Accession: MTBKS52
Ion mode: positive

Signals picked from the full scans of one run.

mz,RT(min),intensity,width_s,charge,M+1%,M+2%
491.180,0.94,3.9e1,3,-,-,-
109.030,0.94,3.6e1,4,-,-,-
526.156,0.94,3.1e1,2,-,-,-
1081.276,0.94,2.7e1,2,-,-,-
189.043,0.94,2.2e1,7,-,-,-
120.067,0.94,1.3e1,5,-,-,-
1067.314,0.95,2.7e1,2,-,-,-
306.008,0.95,2.6e1,5,-,-,-
157.018,0.95,2.3e1,9,-,-,-
432.179,0.95,2.1e1,2,-,-,-
294.000,0.95,1.5e1,4,-,-,-
397.046,0.96,2.8e1,4,-,-,-
1179.279,0.96,2.2e1,3,-,-,-
370.077,0.96,2.1e1,3,-,-,-
143.035,0.96,1.8e1,4,-,-,-
304.153,0.96,1.4e1,6,-,-,-
837.132,0.96,5.2e1,3,-,-,-
265.023,0.96,4.6e1,5,-,-,-
836.123,0.96,3.8e1,5,-,-,-
776.112,0.96,2.9e1,5,-,-,-
448.171,0.96,2.6e1,3,-,-,-
797.142,0.96,2.4e1,2,-,-,-
275.994,0.97,4.4e1,4,-,-,-
673.183,0.97,4.1e1,3,-,-,-
531.060,0.98,4.3e1,3,-,-,-
495.015,0.98,3.9e1,6,-,-,-
337.589,0.98,1.5e1,4,-,-,-
247.042,0.99,3.9e1,5,-,-,-
363.014,0.99,3.1e1,5,-,-,-
368.003,0.99,1.6e1,5,-,-,-
174.892,0.99,1.6e1,5,-,-,-
230.991,0.99,1.3e1,4,-,-,-
265.018,1.00,3.2e1,4,-,-,-
116.074,1.00,1.7e1,4,-,-,-
275.998,1.02,3.5e1,4,-,-,-
530.045,1.02,1.6e1,2,-,-,-
116.035,1.02,1.2e1,5,-,-,-
463.039,1.05,9.1e0,3,-,-,-
247.047,1.07,4.0e1,6,-,-,-
102.057,1.07,8.4e0,5,-,-,-
185.011,1.07,2.7e1,7,-,-,-
157.014,1.08,2.8e1,5,-,-,-
101.024,1.08,9.1e0,4,-,-,-
277.039,1.09,4.7e1,6,-,-,-
293.011,1.09,2.3e1,4,-,-,-
337.079,1.09,1.2e1,4,-,-,-
205.953,1.10,3.3e1,4,1,24,-
334.967,1.10,2.1e1,7,-,-,-
368.015,1.10,1.1e1,5,-,-,-
101.028,1.11,1.0e1,7,-,-,-
177.958,1.11,9.4e0,9,-,-,-
265.018,1.12,1.7e1,8,-,-,-
152.063,1.12,8.4e0,2,-,-,-
321.962,1.12,3.8e1,10,-,-,-
231.973,1.12,1.5e1,6,-,-,-
143.958,1.13,1.0e1,6,-,-,-
276.120,1.16,4.7e1,4,-,-,-
325.036,1.16,2.4e1,4,-,-,-
275.991,1.18,1.8e1,3,-,-,-
113.968,1.20,2.5e1,8,-,-,-
114.974,1.22,1.5e1,6,-,-,-
128.953,1.23,2.4e1,12,-,-,-
365.107,1.23,1.0e1,6,-,-,-
174.078,1.24,1.5e1,4,-,-,-
152.060,1.25,3.6e1,3,-,-,-
406.984,1.26,9.1e0,4,-,-,-
145.968,1.28,2.1e1,3,-,-,-
169.991,1.29,1.5e1,4,-,-,-
115.041,1.29,1.4e1,18,-,-,-
217.952,1.29,1.4e1,3,-,-,-
112.054,1.29,2.3e1,5,-,-,-
115.036,1.29,1.2e1,7,-,-,-
233.112,1.29,1.1e1,4,-,-,-
364.070,1.30,4.7e1,4,-,-,-
130.087,1.30,3.8e1,2,-,-,-
261.063,1.30,2.1e1,4,-,-,-
101.024,1.30,1.9e1,4,-,-,-
124.042,1.33,1.4e1,5,-,-,-
322.084,1.34,1.9e1,4,-,-,-
365.102,1.34,1.0e1,3,-,-,-
463.983,1.34,9.1e0,4,-,-,-
158.966,1.34,3.6e1,19,-,-,-
222.064,1.34,2.2e1,5,-,-,-
465.002,1.34,1.1e1,3,-,-,-
117.936,1.35,1.1e1,5,-,-,-
113.964,1.36,2.6e1,11,-,-,-
227.019,1.36,1.9e1,5,-,-,-
127.042,1.36,1.0e1,4,-,-,-
170.027,1.36,9.0e0,4,-,-,-
143.963,1.39,1.5e1,6,-,-,-
185.954,1.41,8.5e0,7,-,-,-
104.054,1.43,2.7e1,5,-,-,-
130.971,1.44,2.4e1,12,-,-,-
257.954,1.45,1.8e1,5,-,-,-
261.072,1.45,9.1e0,4,-,-,-
463.974,1.46,2.2e1,3,-,-,-
123.011,1.47,2.5e1,6,-,-,-
452.989,1.47,2.4e1,2,-,-,-
244.993,1.47,2.2e1,4,-,-,-
247.131,1.48,4.8e1,3,-,-,-
130.051,1.48,2.3e1,5,-,-,-
323.086,1.48,1.5e1,6,-,-,-
193.033,1.48,1.3e1,5,-,-,-
363.555,1.48,9.1e0,4,-,-,-
175.026,1.49,4.4e1,2,-,-,-
391.980,1.49,3.5e1,4,-,-,-
189.126,1.49,2.9e1,4,-,-,-
544.137,1.49,2.6e1,3,-,-,-
442.981,1.49,2.6e1,5,-,-,-
291.966,1.49,1.7e1,5,-,-,-
148.062,1.49,1.4e1,5,-,-,-
328.583,1.49,9.1e0,3,-,-,-
406.150,1.50,2.8e1,4,-,-,-
435.981,1.50,1.9e1,3,-,-,-
263.963,1.51,3.3e1,3,-,-,-
287.980,1.51,2.8e1,4,-,-,-
451.990,1.51,1.9e1,4,-,-,-
335.947,1.51,2.5e1,5,-,-,-
291.959,1.51,2.0e1,6,-,-,-
175.111,1.51,2.0e1,4,-,-,-
346.125,1.51,1.8e1,5,-,-,-
314.978,1.52,1.1e1,4,-,-,-
166.079,1.53,1.2e1,5,-,-,-
188.098,1.54,1.4e1,2,-,-,-
113.967,1.56,2.9e1,18,-,-,-
130.054,1.56,2.4e1,9,-,-,-
153.044,1.56,1.1e1,6,-,-,-
323.082,1.60,1.9e1,8,-,-,-
186.965,1.60,1.3e1,5,-,-,-
148.065,1.60,1.0e1,4,-,-,-
228.972,1.61,4.4e1,4,-,-,-
170.087,1.62,1.8e1,3,-,-,-
211.968,1.62,1.4e1,4,-,-,-
322.592,1.63,2.5e1,10,-,-,-
143.959,1.63,1.6e1,5,-,-,-
186.957,1.63,1.3e1,4,-,-,-
385.092,1.64,1.0e1,7,-,-,-
158.965,1.65,4.7e1,8,-,-,-
147.046,1.65,1.4e1,4,-,-,-
644.180,1.66,1.0e1,6,-,-,-
514.128,1.67,2.5e1,4,-,-,-
117.938,1.67,1.6e1,15,-,-,-
182.081,1.69,1.6e1,7,-,-,-
124.051,1.70,2.4e1,9,-,-,-
143.962,1.70,2.0e1,10,-,-,-
643.171,1.71,2.3e1,5,-,-,-
182.087,1.71,1.3e1,5,-,-,-
114.971,1.71,9.3e0,3,-,-,-
514.117,1.73,1.8e1,5,-,-,-
139.015,1.73,1.9e1,5,-,-,-
322.588,1.76,3.3e1,12,-,-,-
130.970,1.76,3.2e1,15,-,-,-
186.961,1.76,2.2e1,5,-,-,-
330.064,1.81,4.2e1,5,-,-,-
643.170,1.81,1.8e1,5,-,-,-
128.955,1.82,3.3e1,20,-,-,-
229.157,1.85,4.2e1,4,-,-,-
119.052,1.87,2.7e1,3,-,-,-
666.070,1.87,2.0e1,2,-,-,-
298.567,1.87,1.9e1,4,-,-,-
205.126,1.87,1.3e1,3,-,-,-
355.076,1.88,4.2e1,3,-,-,-
189.960,1.88,4.1e1,3,-,-,-
290.979,1.88,3.4e1,3,-,-,-
275.568,1.88,1.9e1,4,-,-,-
152.062,1.89,4.0e1,3,-,-,-
269.166,1.89,3.5e1,3,-,-,-
130.053,1.89,3.0e1,5,-,-,-
241.156,1.89,2.5e1,5,-,-,-
328.157,1.89,1.7e1,4,-,-,-
152.059,1.89,3.4e1,5,-,-,-
258.977,1.89,9.1e0,3,-,-,-
241.159,1.90,2.5e1,7,-,-,-
213.130,1.90,1.1e1,4,-,-,-
549.244,1.90,1.0e1,4,-,-,-
169.015,1.92,2.5e1,3,-,-,-
189.129,1.92,2.2e1,3,-,-,-
145.934,1.92,1.3e1,4,-,-,-
130.971,1.93,4.1e1,8,-,-,-
307.580,1.95,9.1e0,3,-,-,-
133.109,1.95,3.7e1,3,-,-,-
260.163,1.96,3.3e1,3,-,-,-
241.160,1.99,3.2e1,3,-,-,-
128.953,2.00,3.8e1,10,-,-,-
158.004,2.00,1.9e1,6,-,-,-
702.139,2.00,1.4e1,4,-,-,-
116.072,2.02,1.6e1,2,-,-,-
322.084,2.08,9.1e0,6,-,-,-
229.152,2.09,1.8e1,6,-,-,-
100.512,2.10,9.1e0,9,-,-,-
111.021,2.12,2.1e1,5,-,-,-
114.972,2.12,1.4e1,12,-,-,-
307.080,2.13,1.1e1,4,-,-,-
186.962,2.14,2.8e1,10,-,-,-
143.966,2.15,1.1e1,6,-,-,-
102.012,2.17,9.1e0,6,-,-,-
123.050,2.17,1.0e1,6,-,-,-
338.078,2.18,9.1e0,4,-,-,-
145.055,2.19,9.1e0,6,-,-,-
568.146,2.20,2.8e1,4,-,-,-
130.009,2.25,1.0e1,13,-,-,-
275.117,2.26,9.1e0,3,-,-,-
158.005,2.27,2.4e1,3,-,-,-
143.964,2.28,8.7e0,7,-,-,-
156.967,2.30,1.0e1,5,-,-,-
145.931,2.32,1.6e1,12,-,-,-
186.958,2.34,2.6e1,6,-,-,-
111.024,2.34,1.9e1,13,-,-,-
139.029,2.34,1.1e1,7,-,-,-
117.933,2.34,9.6e0,7,-,-,-
114.975,2.35,1.6e1,4,-,-,-
215.141,2.38,1.1e1,4,-,-,-
145.937,2.41,1.5e1,5,-,-,-
328.204,2.42,1.4e1,4,-,-,-
117.936,2.43,1.3e1,7,-,-,-
114.975,2.44,1.1e1,4,-,-,-
130.970,2.46,4.8e1,29,-,-,-
128.955,2.46,4.6e1,27,-,-,-
130.013,2.46,1.4e1,7,-,-,-
138.057,2.46,1.1e1,3,-,-,-
112.960,2.48,1.7e1,3,-,-,-
143.961,2.50,1.1e1,6,-,-,-
116.071,2.51,1.9e1,4,-,-,-
141.966,2.55,3.2e1,5,-,-,-
149.065,2.55,2.8e1,4,-,-,-
103.056,2.55,2.2e1,3,-,-,-
145.933,2.55,1.5e1,6,-,-,-
452.179,2.55,1.1e1,7,-,-,-
111.027,2.56,1.3e1,3,-,-,-
114.977,2.56,1.1e1,5,-,-,-
128.953,2.59,4.2e1,17,-,-,-
158.004,2.59,2.4e1,17,-,-,-
156.970,2.59,1.1e1,3,-,-,-
115.966,2.60,1.0e1,7,-,-,-
311.124,2.60,2.3e1,3,-,-,-
206.046,2.61,1.1e1,2,-,-,-
130.970,2.62,4.6e1,18,-,-,-
111.024,2.64,1.9e1,4,-,-,-
114.973,2.64,1.3e1,6,-,-,-
169.051,2.64,1.3e1,2,-,-,-
203.143,2.66,2.8e1,2,-,-,-
158.009,2.66,2.3e1,10,-,-,-
195.129,2.66,1.8e1,3,-,-,-
145.929,2.66,1.1e1,5,-,-,-
281.155,2.67,5.0e1,3,-,-,-
112.962,2.67,1.4e1,6,-,-,-
100.511,2.70,8.7e0,4,-,-,-
113.966,2.71,5.0e1,48,-,-,-
112.018,2.71,9.1e0,20,-,-,-
158.006,2.73,3.1e1,21,-,-,-
102.012,2.74,1.1e1,9,-,-,-
112.964,2.74,9.1e0,5,-,-,-
279.145,2.75,1.7e1,4,-,-,-
159.964,2.75,1.1e1,6,-,-,-
246.147,2.76,1.9e1,2,-,-,-
360.213,2.76,9.1e0,4,-,-,-
404.148,2.77,3.0e1,7,-,-,-
145.929,2.78,1.2e1,3,-,-,-
516.244,2.78,1.1e1,4,-,-,-
117.938,2.80,1.1e1,7,-,-,-
111.023,2.81,1.9e1,7,-,-,-
186.964,2.82,2.5e1,5,-,-,-
114.970,2.84,1.3e1,2,-,-,-
233.150,2.85,4.6e1,3,-,-,-
115.969,2.85,1.0e1,8,-,-,-
128.957,2.88,3.7e1,8,-,-,-
231.173,2.89,3.4e1,3,-,-,-
130.011,2.89,1.2e1,5,-,-,-
102.015,2.89,1.0e1,6,-,-,-
360.217,2.91,2.1e1,3,-,-,-
117.941,2.91,1.0e1,4,-,-,-
186.964,2.92,3.0e1,7,-,-,-
130.969,2.93,4.7e1,12,-,-,-
112.019,2.93,9.1e0,7,-,-,-
159.968,2.93,1.2e1,6,-,-,-
229.159,2.95,1.8e1,3,-,-,-
332.220,2.95,1.1e1,5,-,-,-
111.023,2.99,3.0e1,10,-,-,-
117.937,2.99,1.0e1,5,-,-,-
145.934,3.01,1.4e1,10,-,-,-
128.954,3.02,5.0e1,61,-,-,-
110.020,3.02,9.6e0,4,-,-,-
186.960,3.04,3.5e1,32,-,-,-
141.962,3.04,3.5e1,13,-,-,-
111.020,3.04,2.8e1,7,-,-,-
130.010,3.06,1.1e1,5,-,-,-
139.024,3.08,1.1e1,2,-,-,-
253.122,3.09,2.8e1,3,-,-,-
112.017,3.10,1.4e1,11,-,-,-
265.165,3.13,1.3e1,3,-,-,-
114.972,3.13,1.2e1,6,-,-,-
111.020,3.15,2.6e1,3,-,-,-
102.017,3.16,1.0e1,4,-,-,-
158.008,3.18,2.6e1,13,-,-,-
159.097,3.19,1.5e1,3,-,-,-
146.064,3.20,3.2e1,3,-,-,-
209.098,3.20,2.3e1,3,-,-,-
112.958,3.20,1.1e1,6,-,-,-
112.021,3.21,9.6e0,6,-,-,-
141.960,3.22,3.4e1,2,-,-,-
307.173,3.22,3.4e1,5,-,-,-
114.971,3.22,1.4e1,4,-,-,-
267.140,3.25,1.7e1,3,-,-,-
186.959,3.26,3.2e1,5,-,-,-
130.011,3.26,1.4e1,8,-,-,-
141.964,3.27,3.7e1,3,1,14,-
111.022,3.27,2.7e1,14,-,-,-
114.975,3.27,1.2e1,5,-,-,-
172.001,3.27,1.0e1,7,-,-,-
145.930,3.28,1.1e1,4,-,-,-
112.017,3.28,1.0e1,6,-,-,-
359.232,3.29,2.6e1,3,-,-,-
115.961,3.30,1.2e1,6,-,-,-
419.128,3.32,2.0e1,3,-,-,-
169.988,3.35,1.2e1,7,-,-,-
115.969,3.36,1.2e1,4,-,-,-
573.259,3.36,9.1e0,2,-,-,-
117.935,3.36,9.1e0,7,-,-,-
182.977,3.36,8.5e0,6,-,-,-
186.959,3.37,3.2e1,3,-,-,-
158.005,3.37,2.7e1,10,-,-,-
110.021,3.37,1.3e1,6,-,-,-
599.171,3.40,2.2e1,5,-,-,-
113.968,3.41,5.2e1,11,-,-,-
147.048,3.42,1.9e1,5,-,-,-
112.019,3.42,1.4e1,4,-,-,-
100.508,3.42,1.0e1,7,-,-,-
111.020,3.43,2.9e1,6,-,-,-
141.965,3.44,3.1e1,7,-,-,-
147.043,3.44,1.2e1,3,-,-,-
145.940,3.44,1.1e1,6,-,-,-
186.961,3.45,3.4e1,19,-,-,-
158.008,3.45,2.6e1,12,-,-,-
114.971,3.45,1.4e1,18,-,-,-
115.971,3.46,1.3e1,4,-,-,-
612.160,3.51,1.9e1,2,1,47,-
145.934,3.52,1.1e1,5,-,-,-
156.970,3.52,1.1e1,6,-,-,-
115.968,3.53,1.0e1,4,-,-,-
163.099,3.54,9.1e0,3,-,-,-
117.936,3.56,9.1e0,6,-,-,-
457.115,3.59,1.5e1,3,-,-,-
579.138,3.59,4.3e1,5,-,-,-
436.177,3.59,3.9e1,10,1,23,-
607.608,3.60,4.2e1,2,-,-,-
634.065,3.60,3.4e1,3,-,-,-
680.074,3.60,2.3e1,3,-,-,-
597.156,3.60,2.2e1,4,-,-,-
585.149,3.61,2.3e1,3,-,-,-
338.548,3.61,1.8e1,4,-,-,-
604.126,3.61,1.0e1,5,-,-,-
693.087,3.63,4.3e1,4,-,-,-
169.982,3.63,1.0e1,4,-,-,-
102.015,3.64,1.1e1,12,-,-,-
112.967,3.64,9.2e0,6,-,-,-
177.058,3.64,5.2e1,4,-,-,-
114.974,3.65,1.2e1,4,-,-,-
141.964,3.66,2.8e1,7,-,-,-
158.005,3.66,2.6e1,5,-,-,-
295.168,3.66,1.4e1,3,-,-,-
449.113,3.67,5.2e1,4,-,-,-
467.125,3.67,4.2e1,3,1,36,-
450.123,3.67,2.1e1,5,-,-,-
452.173,3.69,1.8e1,2,-,-,-
145.936,3.69,1.0e1,4,-,-,-
147.048,3.70,2.4e1,3,-,-,-
100.509,3.71,9.1e0,11,-,-,-
437.205,3.72,2.2e1,2,-,-,-
158.008,3.74,3.0e1,15,-,-,-
117.934,3.75,9.1e0,2,-,-,-
112.960,3.76,1.3e1,5,-,-,-
236.948,3.76,1.0e1,3,-,-,-
130.970,3.77,4.7e1,23,-,-,-
139.025,3.77,1.2e1,5,-,-,-
130.012,3.77,1.0e1,5,-,-,-
743.204,3.78,2.6e1,3,-,-,-
680.073,3.80,4.3e1,5,-,-,-
681.073,3.80,3.3e1,4,-,-,-
743.218,3.80,1.8e1,5,-,-,-
603.138,3.81,4.1e1,6,-,-,-
1162.294,3.81,3.4e1,2,-,-,-
564.153,3.81,2.2e1,3,-,-,-
636.074,3.81,1.4e1,3,-,-,-
1183.287,3.81,1.1e1,4,-,-,-
318.207,3.81,1.0e1,2,-,-,-
579.141,3.81,4.9e1,6,-,-,-
110.018,3.82,1.4e1,8,-,-,-
130.014,3.82,1.0e1,8,-,-,-
186.961,3.84,2.9e1,8,-,-,-
1215.217,3.86,4.1e1,6,-,-,-
607.611,3.86,2.9e1,6,-,-,-
608.609,3.86,2.8e1,2,2,71,-
318.036,3.86,1.9e1,2,-,-,-
924.639,3.86,1.2e1,5,-,-,-
635.085,3.86,4.3e1,5,-,-,-
597.145,3.86,3.2e1,7,-,-,-
338.552,3.86,3.0e1,6,-,-,-
409.177,3.86,1.5e1,3,-,-,-
422.162,3.87,4.2e1,2,-,-,-
1146.311,3.87,3.3e1,2,-,-,-
